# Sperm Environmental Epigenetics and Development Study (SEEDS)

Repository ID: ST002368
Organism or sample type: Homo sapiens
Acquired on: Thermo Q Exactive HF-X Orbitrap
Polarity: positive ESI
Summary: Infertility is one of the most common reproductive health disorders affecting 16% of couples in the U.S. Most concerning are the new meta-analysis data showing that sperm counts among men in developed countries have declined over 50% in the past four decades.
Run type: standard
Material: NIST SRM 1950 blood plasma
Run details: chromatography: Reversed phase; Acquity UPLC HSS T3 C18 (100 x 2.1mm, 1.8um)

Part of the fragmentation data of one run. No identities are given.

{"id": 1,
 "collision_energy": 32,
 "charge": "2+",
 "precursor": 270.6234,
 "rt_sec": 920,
 "ions": [[136.9315, 17], [154.9416, 10], [183.9115, 5], [192.9574, 10], [210.9301, 16], [210.9778, 11], [224.9518, 7], [228.9452, 6], [343.1941, 68], [344.2001, 12], [423.1602, 7], [479.1865, 100], [480.1909, 24], [497.1957, 15]]}

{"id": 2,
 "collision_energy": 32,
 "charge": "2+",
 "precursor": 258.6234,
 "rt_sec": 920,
 "ions": [[80.9480, 13], [82.9448, 10], [84.9600, 18], [104.1070, 17], [185.0310, 11], [197.0284, 12], [200.0144, 13], [212.9464, 35], [215.0398, 71], [218.8695, 18], [230.9578, 23], [245.0505, 100], [455.1934, 9], [473.1995, 15]]}

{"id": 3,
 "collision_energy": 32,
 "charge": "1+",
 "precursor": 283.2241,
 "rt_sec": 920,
 "ions": [[55.0545, 9], [69.0699, 11], [81.0700, 15], [83.0861, 9], [84.9598, 8], [95.0859, 13], [97.1013, 9], [109.1018, 12], [135.1171, 10], [136.9323, 15], [154.9434, 10], [184.0739, 8], [251.1799, 10], [283.2226, 100]]}

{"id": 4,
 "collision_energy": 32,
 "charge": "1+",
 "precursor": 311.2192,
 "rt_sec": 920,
 "ions": [[57.0703, 2], [69.0702, 2], [80.9475, 2], [81.0695, 1], [86.0965, 2], [91.0564, 1], [104.1066, 1], [146.9756, 1], [208.8833, 1], [225.0438, 4], [241.0364, 1], [252.9515, 2], [284.8794, 2], [311.2194, 100]]}

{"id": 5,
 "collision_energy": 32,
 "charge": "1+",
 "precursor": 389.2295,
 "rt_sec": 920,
 "ions": [[69.0693, 1], [70.8960, 1], [80.9475, 2], [82.9445, 2], [149.1734, 1], [229.1475, 1], [343.2138, 2], [375.1732, 2], [389.2280, 100]]}

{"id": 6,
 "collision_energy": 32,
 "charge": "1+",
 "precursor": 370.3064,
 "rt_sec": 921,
 "ions": [[90.0551, 20], [114.0664, 4], [132.0769, 100], [311.2942, 13], [370.3024, 51]]}

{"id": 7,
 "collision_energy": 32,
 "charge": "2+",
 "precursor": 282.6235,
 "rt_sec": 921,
 "ions": [[69.0702, 15], [81.0704, 16], [83.0848, 16], [95.0857, 18], [109.1015, 25], [135.1179, 13], [148.5323, 25], [157.5395, 17], [247.2416, 14], [250.1770, 100], [266.6419, 45], [267.1395, 14], [367.1938, 23], [503.1891, 54]]}

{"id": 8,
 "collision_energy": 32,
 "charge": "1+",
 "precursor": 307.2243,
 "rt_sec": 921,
 "ions": [[51.9399, 2], [80.9469, 4], [81.0692, 2], [95.0848, 2], [202.8698, 5], [204.8718, 2], [206.8842, 3], [218.8653, 3], [220.8832, 8], [222.8799, 5], [260.8379, 2], [265.1745, 3], [278.8471, 4], [307.2207, 100]]}

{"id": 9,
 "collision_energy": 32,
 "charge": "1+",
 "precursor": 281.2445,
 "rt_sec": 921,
 "ions": [[57.0702, 7], [67.0546, 7], [81.0699, 10], [83.0856, 8], [95.0850, 12], [97.1010, 7], [99.0441, 6], [109.1005, 11], [135.1163, 7], [165.0902, 6], [208.8831, 7], [245.2270, 7], [250.1779, 7], [281.2476, 100]]}

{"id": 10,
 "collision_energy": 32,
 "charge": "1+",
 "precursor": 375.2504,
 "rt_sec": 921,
 "ions": [[80.9478, 2], [82.9451, 1], [84.9598, 1], [99.0806, 1], [249.1094, 1], [265.9368, 1], [302.7879, 2], [343.2163, 3], [361.2282, 3], [375.2509, 100]]}

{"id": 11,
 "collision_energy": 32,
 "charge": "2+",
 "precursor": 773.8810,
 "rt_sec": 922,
 "ions": [[405.8758, 15], [435.9187, 13], [439.9148, 48], [453.9258, 12], [584.9087, 21], [596.8898, 23], [598.8933, 100], [599.8939, 28], [612.9004, 19], [743.8701, 12], [757.8707, 38], [758.8611, 15], [916.8397, 29], [917.8340, 13]]}

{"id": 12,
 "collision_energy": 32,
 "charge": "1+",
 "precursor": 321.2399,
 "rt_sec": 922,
 "ions": [[306.9437, 1], [321.2409, 100]]}

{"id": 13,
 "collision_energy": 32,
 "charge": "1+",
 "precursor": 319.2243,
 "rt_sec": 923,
 "ions": [[51.9400, 8], [67.9347, 7], [84.9375, 10], [201.8652, 11], [202.8734, 43], [203.8799, 10], [218.8681, 52], [219.8728, 15], [220.8840, 67], [221.8824, 9], [230.8664, 7], [234.8978, 9], [304.9409, 20], [319.2223, 100]]}

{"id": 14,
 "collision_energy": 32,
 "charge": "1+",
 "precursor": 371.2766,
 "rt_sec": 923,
 "ions": [[73.0470, 2], [80.9476, 1], [91.0572, 2], [132.0763, 1], [161.0295, 6], [202.8740, 2], [218.8687, 1], [285.0106, 3], [304.9395, 2], [310.9345, 1], [312.2970, 2], [322.9530, 2], [355.0682, 2], [371.2771, 100]]}

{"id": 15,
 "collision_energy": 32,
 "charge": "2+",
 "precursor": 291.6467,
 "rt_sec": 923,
 "ions": [[86.0964, 14], [104.1073, 28], [129.5246, 13], [148.5323, 36], [157.5374, 36], [184.0738, 29], [208.8842, 10], [218.8682, 19], [219.8741, 12], [240.0996, 24], [249.1845, 11], [282.6423, 18], [291.6472, 100], [343.1956, 44]]}

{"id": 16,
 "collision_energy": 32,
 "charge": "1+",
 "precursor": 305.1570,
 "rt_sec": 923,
 "ions": [[51.9403, 8], [67.9350, 13], [201.8650, 13], [202.8730, 33], [203.8792, 12], [216.8889, 7], [218.8686, 45], [219.8751, 16], [220.8840, 58], [221.8854, 6], [234.8993, 11], [242.9061, 6], [290.9623, 13], [305.1593, 100]]}

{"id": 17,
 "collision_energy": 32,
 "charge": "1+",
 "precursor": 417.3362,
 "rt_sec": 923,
 "ions": [[80.9479, 44], [95.0852, 43], [97.0649, 79], [177.1253, 60], [371.2103, 55], [399.3244, 100]]}

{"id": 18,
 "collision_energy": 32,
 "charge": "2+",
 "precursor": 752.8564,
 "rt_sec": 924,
 "ions": [[380.7375, 11], [397.9017, 9], [405.8701, 9], [435.9242, 13], [439.9147, 60], [453.9405, 8], [538.8738, 9], [584.8876, 12], [596.9023, 12], [598.8921, 100], [599.8849, 34], [711.8150, 15], [757.8643, 12], [814.7861, 16]]}

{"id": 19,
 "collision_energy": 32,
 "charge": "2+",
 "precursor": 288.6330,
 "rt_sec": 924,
 "ions": [[57.0701, 15], [70.0652, 14], [71.0857, 12], [72.0667, 9], [85.1013, 8], [88.0757, 45], [106.0864, 100], [184.0736, 8], [232.1062, 6], [270.2805, 21]]}

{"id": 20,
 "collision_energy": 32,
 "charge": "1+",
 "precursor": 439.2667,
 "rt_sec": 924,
 "ions": [[80.9478, 2], [109.8083, 1], [190.8703, 1], [439.2661, 100]]}

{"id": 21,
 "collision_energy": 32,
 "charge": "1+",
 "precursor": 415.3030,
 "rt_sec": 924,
 "ions": [[80.9480, 1], [91.0544, 1], [123.0238, 2], [302.7847, 1], [415.3030, 100]]}

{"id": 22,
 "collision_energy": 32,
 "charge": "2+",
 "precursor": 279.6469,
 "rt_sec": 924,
 "ions": [[86.0964, 11], [104.1070, 28], [112.9911, 17], [120.5191, 13], [129.5246, 25], [148.5323, 80], [149.0229, 13], [157.5376, 53], [184.0734, 37], [240.0993, 21], [242.6286, 12], [270.6418, 21], [279.6470, 100], [319.1940, 29]]}

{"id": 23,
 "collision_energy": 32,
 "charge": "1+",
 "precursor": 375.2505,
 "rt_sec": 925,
 "ions": [[215.9395, 1], [249.1122, 1], [343.2022, 1], [361.2310, 1], [375.2503, 100]]}

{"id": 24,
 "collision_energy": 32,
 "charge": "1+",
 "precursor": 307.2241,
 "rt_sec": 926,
 "ions": [[86.0964, 14], [95.0858, 6], [104.1071, 11], [202.8739, 16], [204.8710, 7], [218.8688, 7], [220.8799, 20], [222.8829, 16], [307.2212, 100]]}

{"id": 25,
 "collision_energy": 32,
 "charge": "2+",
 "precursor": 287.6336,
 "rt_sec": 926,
 "ions": [[81.0698, 25], [86.0965, 36], [104.1073, 41], [184.0737, 91], [237.9926, 33], [240.0998, 100], [256.0054, 42], [278.1299, 26], [278.6279, 90], [279.1302, 23], [287.6341, 60], [312.0302, 29], [334.1672, 27], [335.1663, 74]]}

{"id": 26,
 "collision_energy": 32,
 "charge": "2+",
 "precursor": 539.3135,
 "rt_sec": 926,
 "ions": [[86.0965, 10], [104.1070, 100], [105.1106, 3], [184.0734, 5], [240.1002, 3], [319.1941, 8], [455.1862, 4], [473.1966, 4], [502.3340, 11], [509.7772, 8], [510.2786, 3], [539.3133, 39], [558.2850, 3], [974.5200, 3]]}

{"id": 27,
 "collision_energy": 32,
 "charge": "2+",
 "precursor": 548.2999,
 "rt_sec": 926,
 "ions": [[86.0964, 22], [104.1070, 100], [105.1105, 8], [125.0001, 7], [184.0734, 78], [185.0762, 6], [335.1667, 9], [502.3290, 22], [503.3346, 11], [520.3443, 33], [521.3516, 9], [574.2606, 8], [575.2615, 7], [576.2599, 18]]}

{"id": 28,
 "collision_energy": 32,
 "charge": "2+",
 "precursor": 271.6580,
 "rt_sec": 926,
 "ions": [[67.0542, 7], [81.0700, 8], [104.1070, 30], [140.5435, 37], [141.0446, 7], [149.5488, 100], [150.0496, 16], [156.5575, 13], [184.0740, 6], [240.0993, 16], [271.6581, 24], [280.0791, 20], [303.2167, 7], [321.2263, 9]]}

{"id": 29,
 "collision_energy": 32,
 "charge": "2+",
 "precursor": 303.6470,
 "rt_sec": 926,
 "ions": [[86.0967, 16], [104.1070, 38], [112.9911, 10], [129.5247, 18], [148.5323, 37], [149.5487, 9], [157.5374, 24], [184.0732, 47], [240.0990, 29], [271.6574, 13], [294.6399, 17], [303.6468, 100], [367.1942, 38], [503.1835, 10]]}

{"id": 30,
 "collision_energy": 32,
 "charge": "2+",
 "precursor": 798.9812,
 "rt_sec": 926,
 "ions": [[184.0733, 53], [240.0990, 12], [319.1936, 26], [455.1873, 23], [473.1969, 27], [502.3321, 43], [509.7763, 14], [539.3137, 100], [539.8152, 52], [798.9728, 96], [974.5202, 39], [975.5058, 14], [1493.8209, 41], [1494.8195, 32]]}

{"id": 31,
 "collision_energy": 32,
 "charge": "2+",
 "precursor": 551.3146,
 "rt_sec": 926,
 "ions": [[86.0964, 13], [104.1070, 100], [105.1106, 4], [184.0734, 11], [240.0990, 4], [319.1943, 3], [343.1948, 6], [479.1866, 4], [502.3333, 6], [521.7770, 7], [522.2769, 3], [526.3347, 5], [551.3159, 40], [998.5219, 3]]}

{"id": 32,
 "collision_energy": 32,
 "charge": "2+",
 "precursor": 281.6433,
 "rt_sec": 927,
 "ions": [[86.0966, 16], [104.1070, 44], [116.9844, 12], [131.5212, 18], [150.5283, 64], [159.5340, 49], [166.5426, 12], [184.0721, 38], [240.0996, 29], [244.6234, 12], [272.6414, 26], [281.6439, 100], [299.0630, 18], [323.1903, 25]]}

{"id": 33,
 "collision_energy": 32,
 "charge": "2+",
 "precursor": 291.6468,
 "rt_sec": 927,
 "ions": [[86.0963, 14], [104.1070, 35], [112.9909, 15], [120.5193, 11], [129.5244, 14], [148.5322, 59], [157.5376, 31], [184.0734, 38], [240.0993, 23], [254.6284, 15], [282.6411, 23], [291.6468, 100], [343.1944, 37], [479.1850, 9]]}

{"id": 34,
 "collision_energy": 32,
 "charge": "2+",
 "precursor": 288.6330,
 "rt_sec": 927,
 "ions": [[81.0699, 11], [86.0964, 32], [104.1069, 50], [106.0860, 23], [125.0002, 16], [153.0213, 12], [167.0371, 12], [181.0261, 13], [184.0737, 100], [240.0997, 80], [256.0192, 17], [279.1279, 28], [314.0320, 13], [336.1684, 18]]}

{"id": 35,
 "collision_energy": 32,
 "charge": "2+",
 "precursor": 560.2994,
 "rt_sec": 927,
 "ions": [[86.0965, 21], [104.1071, 100], [105.1108, 6], [124.9999, 8], [184.0735, 77], [502.3314, 9], [503.3311, 5], [520.3431, 21], [521.3505, 6], [526.3293, 8], [544.3429, 15], [576.2682, 7], [599.2626, 4], [600.2608, 7]]}

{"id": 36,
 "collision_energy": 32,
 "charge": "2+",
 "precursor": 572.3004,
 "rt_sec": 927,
 "ions": [[86.0964, 21], [104.1070, 100], [105.1106, 8], [125.0003, 8], [184.0735, 77], [185.0762, 6], [520.3475, 6], [526.3295, 9], [527.3325, 5], [541.1859, 5], [544.3411, 24], [545.3464, 6], [599.2625, 5], [600.2599, 6]]}

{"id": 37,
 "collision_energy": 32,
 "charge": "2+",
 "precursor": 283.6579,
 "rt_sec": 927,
 "ions": [[69.0697, 15], [79.0541, 15], [81.0699, 16], [95.0857, 22], [104.1070, 75], [140.5436, 37], [149.5487, 100], [150.0489, 18], [156.5559, 18], [240.0977, 19], [246.6389, 35], [280.0792, 44], [283.6579, 74], [327.2180, 17]]}

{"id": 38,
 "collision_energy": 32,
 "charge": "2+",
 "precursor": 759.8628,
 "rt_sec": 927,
 "ions": [[397.9056, 6], [405.8742, 11], [435.9208, 10], [439.9155, 23], [440.9186, 6], [453.9306, 11], [584.8970, 8], [596.8975, 17], [597.9007, 9], [598.8904, 100], [599.8911, 30], [600.8915, 6], [757.8656, 19], [920.8297, 11]]}

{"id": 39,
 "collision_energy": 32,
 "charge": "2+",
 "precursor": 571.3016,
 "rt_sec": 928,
 "ions": [[86.0965, 23], [104.1070, 100], [105.1106, 9], [124.9996, 8], [184.0735, 57], [185.0765, 9], [186.0773, 6], [358.1684, 5], [359.1676, 10], [526.3290, 17], [542.2190, 5], [544.3392, 12], [598.2601, 14], [599.2695, 4]]}

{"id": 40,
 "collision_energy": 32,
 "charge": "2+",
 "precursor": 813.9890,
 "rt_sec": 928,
 "ions": [[146.9821, 25], [184.0735, 39], [483.2486, 90], [484.2557, 17], [502.3244, 16], [507.2486, 48], [508.2509, 9], [520.3370, 11], [542.3222, 100], [543.3253, 26], [544.3375, 14], [566.3218, 49], [567.3245, 12], [629.5472, 26]]}

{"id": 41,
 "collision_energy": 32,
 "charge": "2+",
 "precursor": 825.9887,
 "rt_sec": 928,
 "ions": [[146.9821, 34], [184.0734, 39], [483.2493, 68], [484.2525, 12], [502.3297, 14], [507.2485, 100], [508.2520, 21], [526.3240, 11], [531.2400, 11], [542.3240, 66], [543.3242, 14], [544.3294, 14], [566.3236, 84], [567.3290, 22]]}

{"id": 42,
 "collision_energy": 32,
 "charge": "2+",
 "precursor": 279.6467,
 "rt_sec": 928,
 "ions": [[86.0959, 10], [104.1070, 23], [111.5143, 7], [112.9914, 17], [120.5188, 21], [129.5235, 13], [148.5322, 92], [157.5374, 36], [184.0736, 31], [240.0989, 22], [242.6293, 11], [270.6421, 25], [279.6467, 100], [319.1946, 27]]}

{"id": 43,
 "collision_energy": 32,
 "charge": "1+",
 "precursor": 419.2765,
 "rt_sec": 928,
 "ions": [[107.0492, 3], [127.0368, 1], [155.0681, 1], [171.0621, 1], [293.1359, 2], [333.1685, 1], [419.2763, 100]]}

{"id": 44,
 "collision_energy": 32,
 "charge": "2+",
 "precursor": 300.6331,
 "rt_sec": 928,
 "ions": [[86.0965, 28], [104.1069, 49], [124.9999, 10], [157.0163, 11], [165.0213, 8], [177.0206, 8], [181.0245, 7], [184.0733, 100], [240.0989, 31], [258.1118, 9], [291.1291, 61], [291.6320, 12], [292.1257, 8], [294.1095, 22]]}

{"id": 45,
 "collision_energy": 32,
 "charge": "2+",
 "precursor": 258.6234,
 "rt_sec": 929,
 "ions": [[104.1070, 64], [136.9317, 31], [154.9418, 21], [192.9583, 18], [210.9689, 21], [215.0400, 46], [218.8689, 11], [245.0510, 64], [319.1945, 44], [337.2036, 11], [455.1857, 73], [456.1919, 12], [473.1980, 100], [474.1983, 19]]}

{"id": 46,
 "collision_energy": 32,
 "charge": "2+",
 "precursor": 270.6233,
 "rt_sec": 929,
 "ions": [[62.0603, 12], [121.0656, 15], [136.9320, 22], [154.9432, 12], [192.9579, 10], [210.9375, 13], [213.9547, 12], [240.0092, 17], [256.0058, 31], [343.1943, 41], [344.1975, 11], [479.1870, 100], [480.1927, 18], [497.1981, 14]]}

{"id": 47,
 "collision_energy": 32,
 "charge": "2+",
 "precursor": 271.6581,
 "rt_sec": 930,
 "ions": [[57.0703, 20], [62.0602, 23], [89.0596, 21], [95.0854, 21], [104.1066, 38], [121.0650, 45], [140.5439, 61], [149.5485, 100], [184.0730, 29], [257.0302, 21], [271.6573, 36], [273.9983, 34], [344.1965, 23], [480.1843, 37]]}

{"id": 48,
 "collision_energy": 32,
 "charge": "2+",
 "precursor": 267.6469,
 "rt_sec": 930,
 "ions": [[86.0964, 22], [111.5140, 18], [112.9900, 19], [120.5192, 47], [125.0001, 17], [129.5245, 48], [148.5321, 77], [157.5379, 57], [184.0733, 98], [240.0996, 100], [258.6394, 23], [267.6465, 52], [295.1943, 78], [313.2051, 96]]}

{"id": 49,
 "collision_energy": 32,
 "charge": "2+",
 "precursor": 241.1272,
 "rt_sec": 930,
 "ions": [[81.0697, 34], [86.0965, 46], [87.1002, 81], [95.0857, 41], [98.9750, 63], [99.0806, 68], [105.0338, 56], [125.0000, 100], [126.0034, 27], [158.9958, 53], [181.0268, 42], [182.0295, 71], [208.9880, 49], [219.0192, 25]]}

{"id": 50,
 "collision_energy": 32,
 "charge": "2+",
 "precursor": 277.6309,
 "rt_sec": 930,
 "ions": [[57.0701, 11], [72.9370, 32], [81.0704, 14], [95.0859, 16], [149.1327, 12], [179.1076, 15], [190.8742, 20], [206.8699, 20], [208.8831, 52], [209.8873, 12], [224.8779, 14], [235.1692, 100], [240.0999, 31], [241.1013, 11]]}

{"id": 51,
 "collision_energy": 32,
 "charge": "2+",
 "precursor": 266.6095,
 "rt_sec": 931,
 "ions": [[81.0710, 5], [95.0865, 11], [97.1020, 6], [104.9491, 5], [106.9649, 10], [109.1018, 7], [213.9575, 5], [220.9586, 11], [238.9648, 9], [253.0911, 5], [285.1733, 100], [299.1892, 6], [303.1851, 21], [471.1600, 5]]}

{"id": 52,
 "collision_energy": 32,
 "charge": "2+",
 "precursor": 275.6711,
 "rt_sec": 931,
 "ions": [[57.0702, 39], [71.0856, 35], [85.1013, 23], [95.0854, 22], [104.1061, 25], [140.5434, 45], [149.5484, 67], [184.0736, 68], [240.0985, 62], [242.0639, 47], [243.2330, 33], [255.0053, 22], [256.0024, 100], [312.0341, 32]]}

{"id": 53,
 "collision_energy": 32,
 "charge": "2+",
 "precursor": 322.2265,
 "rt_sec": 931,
 "ions": [[57.0702, 12], [71.0858, 9], [95.0855, 7], [112.0282, 25], [131.0018, 20], [149.0121, 9], [217.1274, 41], [217.6294, 8], [223.0485, 15], [267.1630, 10], [285.1736, 20], [308.9351, 9], [322.2281, 100], [359.2104, 23]]}

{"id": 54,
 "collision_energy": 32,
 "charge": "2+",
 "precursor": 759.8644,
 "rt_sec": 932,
 "ions": [[291.8069, 6], [405.8740, 12], [435.9219, 10], [439.9154, 24], [453.9291, 11], [538.8683, 6], [584.9006, 8], [596.8964, 16], [597.9012, 8], [598.8910, 100], [599.8918, 31], [600.8931, 7], [757.8655, 21], [920.8335, 12]]}

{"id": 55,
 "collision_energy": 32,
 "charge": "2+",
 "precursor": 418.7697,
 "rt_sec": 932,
 "ions": [[107.0494, 49], [114.0547, 10], [148.5318, 10], [157.5374, 10], [184.0728, 12], [240.1003, 29], [267.1620, 39], [267.6467, 14], [285.1743, 100], [303.1840, 23], [313.2061, 12], [341.1991, 29], [387.2055, 83], [418.7709, 30]]}

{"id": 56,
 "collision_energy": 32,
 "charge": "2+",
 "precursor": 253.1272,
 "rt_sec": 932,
 "ions": [[57.0705, 15], [81.0702, 16], [95.0856, 23], [98.9752, 34], [98.9858, 23], [133.1017, 17], [141.0553, 27], [158.9970, 38], [163.0071, 16], [163.0967, 26], [172.1020, 23], [175.0065, 24], [197.1171, 100], [244.1221, 17]]}

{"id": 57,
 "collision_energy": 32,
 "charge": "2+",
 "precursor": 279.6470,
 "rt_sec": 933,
 "ions": [[81.0700, 14], [95.0856, 14], [104.1073, 24], [112.9912, 15], [129.5247, 22], [148.5324, 70], [149.0233, 42], [157.5377, 44], [184.0736, 29], [240.0998, 18], [242.6298, 11], [270.6421, 21], [279.6472, 100], [319.1938, 22]]}

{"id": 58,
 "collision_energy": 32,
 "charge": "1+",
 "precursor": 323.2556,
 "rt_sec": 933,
 "ions": [[72.9376, 5], [84.9378, 4], [190.8723, 9], [191.8782, 2], [206.8699, 5], [207.8757, 2], [208.8837, 16], [218.8676, 5], [220.8848, 3], [236.8814, 2], [248.8782, 2], [290.9259, 3], [308.9366, 10], [323.2568, 100]]}

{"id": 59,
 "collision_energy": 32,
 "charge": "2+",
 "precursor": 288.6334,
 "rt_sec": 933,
 "ions": [[57.0702, 17], [70.0653, 14], [71.0859, 15], [72.0665, 7], [72.0764, 5], [85.1008, 9], [88.0757, 40], [102.0908, 5], [104.1065, 10], [106.0863, 100], [119.0858, 11], [184.0721, 17], [240.1005, 8], [270.2799, 18]]}

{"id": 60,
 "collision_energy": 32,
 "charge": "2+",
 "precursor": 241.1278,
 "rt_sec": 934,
 "ions": [[56.9650, 21], [67.0544, 25], [69.0701, 17], [81.0700, 32], [95.0858, 30], [98.9754, 100], [99.0805, 21], [105.0337, 16], [116.9856, 23], [158.9964, 54], [170.9966, 15], [211.1170, 16], [232.1233, 20], [319.1934, 27]]}

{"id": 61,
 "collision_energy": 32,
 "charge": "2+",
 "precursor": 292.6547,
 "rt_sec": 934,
 "ions": [[95.0856, 2], [143.0468, 100], [148.5324, 3], [184.0721, 2], [240.0990, 5], [263.1030, 5], [292.6543, 5], [345.2110, 6]]}

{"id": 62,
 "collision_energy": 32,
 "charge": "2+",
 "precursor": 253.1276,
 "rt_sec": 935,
 "ions": [[56.9649, 25], [57.0701, 21], [81.0700, 29], [93.0697, 18], [95.0855, 28], [98.9739, 100], [116.9868, 25], [121.1010, 20], [141.0550, 27], [158.9973, 34], [197.1171, 90], [223.1169, 31], [244.1216, 42], [343.1938, 55]]}

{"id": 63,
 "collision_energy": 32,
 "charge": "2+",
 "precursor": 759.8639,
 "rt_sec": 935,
 "ions": [[291.8053, 7], [405.8752, 12], [435.9205, 11], [439.9151, 26], [453.9300, 12], [538.8773, 6], [584.9062, 7], [596.8950, 17], [597.9039, 8], [598.8904, 100], [599.8920, 32], [600.8908, 6], [757.8652, 19], [920.8339, 12]]}

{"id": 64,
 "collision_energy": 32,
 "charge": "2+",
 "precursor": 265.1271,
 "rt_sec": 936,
 "ions": [[81.0695, 19], [95.0853, 18], [98.9755, 35], [146.9736, 21], [206.8687, 25], [208.8814, 27], [220.4430, 20], [224.8778, 17], [227.4515, 100], [227.9513, 38], [234.4582, 36], [234.9581, 18], [236.4564, 38], [236.9556, 23]]}

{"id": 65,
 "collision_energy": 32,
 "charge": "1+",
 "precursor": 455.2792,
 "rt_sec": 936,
 "ions": [[93.0701, 12], [105.0699, 17], [143.0857, 15], [145.1002, 11], [201.8646, 16], [203.8804, 28], [218.8656, 15], [219.8732, 13], [220.8842, 12], [244.2643, 28], [393.8503, 14], [411.8654, 22], [437.2644, 20], [455.2838, 100]]}

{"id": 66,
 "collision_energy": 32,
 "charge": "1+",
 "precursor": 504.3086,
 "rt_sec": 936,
 "ions": [[57.0339, 3], [67.0541, 9], [79.0541, 4], [80.9478, 4], [81.0701, 9], [91.0551, 4], [93.0696, 7], [95.0853, 9], [107.0858, 5], [109.1009, 5], [283.1878, 5], [284.1908, 5], [332.2895, 3], [363.2894, 100]]}

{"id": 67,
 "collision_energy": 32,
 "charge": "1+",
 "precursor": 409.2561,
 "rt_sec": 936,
 "ions": [[77.9686, 12], [80.9478, 18], [337.2357, 100]]}

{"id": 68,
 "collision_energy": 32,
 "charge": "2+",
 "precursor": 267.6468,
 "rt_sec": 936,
 "ions": [[71.0861, 36], [81.0702, 42], [83.0856, 40], [95.0856, 70], [104.9489, 38], [106.9635, 100], [109.1015, 50], [129.5254, 38], [148.5318, 52], [157.5385, 37], [184.0734, 35], [220.9560, 61], [238.9678, 59], [267.6436, 29]]}

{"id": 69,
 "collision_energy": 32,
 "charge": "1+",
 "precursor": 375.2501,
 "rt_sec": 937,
 "ions": [[99.0802, 1], [375.2507, 100]]}

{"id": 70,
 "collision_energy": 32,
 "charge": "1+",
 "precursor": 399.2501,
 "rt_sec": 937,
 "ions": [[399.2490, 100]]}

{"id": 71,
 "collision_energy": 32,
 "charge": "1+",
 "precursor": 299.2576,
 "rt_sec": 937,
 "ions": [[67.0542, 81], [69.0698, 73], [81.0698, 92], [83.0854, 87], [95.0852, 100], [97.1009, 80], [98.9753, 61], [131.0852, 95], [145.1015, 88], [215.1804, 59], [241.1258, 99], [245.2269, 78], [281.2281, 78], [285.0189, 58]]}

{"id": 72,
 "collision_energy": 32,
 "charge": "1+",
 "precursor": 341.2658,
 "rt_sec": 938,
 "ions": [[57.0696, 1], [81.0700, 1], [83.0855, 1], [95.0858, 1], [105.0702, 1], [107.0857, 1], [199.1497, 1], [213.1683, 1], [323.2423, 1], [341.2657, 100]]}

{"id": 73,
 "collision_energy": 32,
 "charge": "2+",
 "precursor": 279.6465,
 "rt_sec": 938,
 "ions": [[67.0543, 26], [81.0697, 46], [95.0855, 47], [104.1069, 14], [109.1012, 25], [123.1164, 15], [137.1327, 12], [148.5325, 26], [149.0233, 100], [157.5370, 15], [184.0732, 15], [216.9989, 14], [241.1269, 15], [279.6464, 50]]}

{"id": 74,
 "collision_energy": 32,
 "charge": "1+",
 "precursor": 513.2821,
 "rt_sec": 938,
 "ions": [[57.0270, 3], [57.0342, 2], [86.0956, 1], [104.1069, 2], [184.0746, 2], [189.1224, 1], [290.1873, 1], [367.1947, 1], [409.2006, 1], [478.3232, 1], [513.2758, 100]]}

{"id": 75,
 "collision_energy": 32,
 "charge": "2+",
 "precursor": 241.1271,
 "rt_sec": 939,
 "ions": [[67.0544, 27], [81.0698, 30], [87.0999, 19], [95.0857, 25], [98.9755, 100], [99.0803, 40], [105.0332, 22], [116.9858, 21], [123.1172, 22], [124.9994, 26], [128.9862, 23], [158.9962, 58], [170.9964, 29], [208.9881, 29]]}

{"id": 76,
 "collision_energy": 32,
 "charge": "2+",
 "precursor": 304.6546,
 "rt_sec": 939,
 "ions": [[86.0967, 17], [104.1071, 29], [148.5323, 51], [157.5381, 34], [184.0732, 32], [202.8732, 37], [218.8678, 34], [220.8837, 29], [240.0994, 25], [290.9636, 19], [295.6483, 19], [304.6545, 100], [308.9727, 14], [369.2102, 38]]}

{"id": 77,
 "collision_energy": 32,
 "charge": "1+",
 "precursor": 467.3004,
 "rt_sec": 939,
 "ions": [[95.0851, 21], [105.0702, 19], [119.0854, 29], [121.1014, 17], [133.1018, 27], [171.1178, 22], [189.1645, 17], [203.1792, 45], [259.2446, 16], [269.2268, 48], [285.2206, 16], [287.2364, 100], [431.2808, 21], [449.2891, 47]]}

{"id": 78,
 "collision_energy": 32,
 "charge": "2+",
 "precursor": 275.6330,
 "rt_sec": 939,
 "ions": [[57.0702, 35], [71.0857, 27], [85.1012, 17], [95.0857, 25], [104.1071, 30], [140.5436, 15], [149.5489, 38], [156.5191, 23], [240.0993, 15], [252.9560, 16], [256.0032, 100], [275.6327, 24], [312.0296, 47], [330.0407, 32]]}

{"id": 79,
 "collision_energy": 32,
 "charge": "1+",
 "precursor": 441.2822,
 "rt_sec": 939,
 "ions": [[441.2824, 100], [441.7653, 1]]}

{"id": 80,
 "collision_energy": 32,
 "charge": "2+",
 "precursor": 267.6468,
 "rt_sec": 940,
 "ions": [[104.1072, 16], [111.5149, 6], [112.9908, 19], [120.5191, 18], [129.5245, 14], [148.5323, 100], [149.0347, 6], [157.5375, 48], [184.0730, 22], [240.1001, 6], [258.6413, 21], [267.6469, 40], [296.0566, 6], [313.2049, 7]]}

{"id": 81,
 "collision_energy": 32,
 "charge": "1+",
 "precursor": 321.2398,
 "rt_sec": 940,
 "ions": [[55.9051, 38], [57.0704, 49], [75.0439, 53], [81.0702, 70], [86.0961, 48], [95.0856, 62], [104.1065, 85], [179.1440, 100], [204.8716, 76], [206.8872, 47], [222.8808, 87], [240.0990, 52], [242.7542, 37], [306.9453, 58]]}

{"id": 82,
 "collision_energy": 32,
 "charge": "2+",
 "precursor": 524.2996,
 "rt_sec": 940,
 "ions": [[86.0965, 27], [104.1070, 100], [105.1103, 8], [125.0002, 8], [184.0735, 93], [282.0052, 24], [478.3289, 43], [479.3329, 16], [496.2150, 10], [496.3416, 36], [524.3008, 11], [551.2617, 8], [552.2606, 39], [553.2560, 10]]}

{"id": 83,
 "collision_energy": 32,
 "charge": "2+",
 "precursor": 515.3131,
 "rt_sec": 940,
 "ions": [[86.0965, 11], [104.1071, 100], [105.1106, 3], [162.9469, 6], [180.9577, 3], [184.0746, 3], [240.0995, 3], [313.2741, 5], [478.3371, 10], [485.7768, 9], [486.2799, 3], [515.3135, 44], [534.2825, 2], [926.5190, 4]]}

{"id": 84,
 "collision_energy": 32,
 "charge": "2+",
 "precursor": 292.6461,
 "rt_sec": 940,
 "ions": [[57.0701, 50], [71.0857, 45], [81.0700, 23], [85.1012, 31], [95.0855, 40], [104.1071, 35], [109.1010, 20], [240.0989, 52], [256.0211, 66], [259.0016, 21], [276.1338, 24], [312.0251, 31], [314.0295, 100], [315.0266, 26]]}

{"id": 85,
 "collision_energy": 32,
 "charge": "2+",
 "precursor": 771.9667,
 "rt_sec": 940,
 "ions": [[125.0000, 7], [184.0734, 100], [185.0768, 5], [282.0103, 9], [478.3287, 20], [496.3430, 70], [497.3461, 18], [550.2589, 10], [551.2617, 5], [552.2595, 15], [653.3597, 8], [654.3615, 7], [655.3592, 8], [1047.5920, 14]]}

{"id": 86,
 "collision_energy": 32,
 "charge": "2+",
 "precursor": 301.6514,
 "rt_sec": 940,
 "ions": [[102.0918, 20], [104.1072, 20], [256.0039, 15], [269.6452, 15], [287.0219, 100], [314.0303, 33], [495.8297, 14]]}

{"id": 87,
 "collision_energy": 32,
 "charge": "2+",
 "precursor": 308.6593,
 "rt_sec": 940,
 "ions": [[57.0701, 24], [71.0856, 23], [85.1013, 16], [95.0855, 20], [109.1013, 12], [239.2366, 15], [240.0994, 35], [256.0245, 48], [258.0040, 14], [276.6332, 16], [312.0165, 13], [314.0295, 100], [315.0310, 12], [332.0398, 21]]}

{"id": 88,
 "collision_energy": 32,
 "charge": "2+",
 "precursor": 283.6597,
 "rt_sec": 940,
 "ions": [[104.1071, 14], [112.9910, 12], [120.5191, 10], [129.5246, 18], [148.5322, 75], [157.5376, 49], [164.5455, 6], [184.0735, 21], [240.0997, 7], [258.6416, 21], [267.6468, 100], [268.1484, 24], [276.6517, 8], [313.2051, 7]]}

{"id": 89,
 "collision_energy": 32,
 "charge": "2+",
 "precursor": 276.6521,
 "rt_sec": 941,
 "ions": [[57.0702, 95], [71.0854, 83], [81.0700, 44], [95.0855, 71], [104.1074, 70], [150.0493, 46], [184.0738, 57], [235.1694, 70], [240.0992, 46], [256.0145, 98], [258.0050, 49], [267.6462, 46], [312.0237, 74], [314.0290, 100]]}

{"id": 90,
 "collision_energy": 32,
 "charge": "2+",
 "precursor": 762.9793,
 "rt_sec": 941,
 "ions": [[105.1106, 14], [162.9465, 8], [180.9577, 7], [184.0734, 34], [313.2741, 12], [478.3351, 28], [485.7782, 13], [496.3362, 7], [515.3140, 84], [515.8115, 21], [762.9829, 100], [926.5236, 28], [1421.8533, 41], [1422.8466, 17]]}

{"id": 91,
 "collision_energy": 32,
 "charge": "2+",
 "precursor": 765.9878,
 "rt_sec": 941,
 "ions": [[146.9818, 16], [184.0740, 9], [313.2742, 12], [459.2481, 88], [460.2509, 10], [478.3287, 16], [496.3377, 5], [518.3217, 100], [519.3248, 14], [569.8478, 5], [661.3679, 4], [1013.6592, 9], [1014.6521, 3], [1427.8162, 2]]}
